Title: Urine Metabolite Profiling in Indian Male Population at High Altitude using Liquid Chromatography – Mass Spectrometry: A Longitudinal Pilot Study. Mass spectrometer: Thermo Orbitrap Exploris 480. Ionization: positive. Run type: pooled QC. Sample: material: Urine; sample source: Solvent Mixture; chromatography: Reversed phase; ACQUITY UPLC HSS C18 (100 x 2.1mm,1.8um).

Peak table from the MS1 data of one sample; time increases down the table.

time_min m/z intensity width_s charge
1.99 145.032 2.3e6 6 -
2.00 180.088 1.0e7 6 1
2.00 205.053 7.6e6 11 1
2.00 140.071 2.5e6 7 -
2.00 162.059 2.5e6 7 -
2.02 376.119 2.1e6 9 -
2.04 230.152 6.7e6 11 -
2.04 176.092 3.7e6 8 1
2.04 348.141 1.7e6 14 -
2.05 173.092 3.7e6 9 -
2.05 453.202 3.7e6 8 1
2.07 215.103 1.3e7 8 1
2.07 229.148 6.1e6 7 1
2.07 229.162 5.9e6 11 -
2.07 218.103 4.8e6 6 1
2.07 254.112 3.5e6 8 1
2.07 240.085 2.2e6 7 -
2.09 187.108 7.8e6 7 1
2.09 315.178 5.2e6 12 1
2.09 170.081 4.4e6 7 1
2.09 100.076 3.1e6 6 -
2.09 181.050 2.3e6 12 -
2.09 161.092 2.0e6 6 -
2.09 142.086 1.8e6 10 -
2.10 269.150 8.3e6 7 1
2.10 233.114 6.9e6 13 1
2.10 346.055 3.4e6 6 1
2.10 183.113 2.7e6 7 -
2.10 285.181 2.2e6 9 1
2.12 165.066 1.4e7 6 1
2.12 271.202 3.1e6 9 1
2.13 166.073 8.1e6 6 1
2.13 322.107 3.6e6 11 1
2.13 130.086 2.8e6 16 1
2.13 298.115 2.2e6 6 -
2.15 316.097 7.9e6 7 1
2.15 160.076 4.0e6 4 -
2.15 180.069 3.1e6 6 -
2.15 218.049 3.1e6 6 -
2.15 188.128 2.3e6 11 1
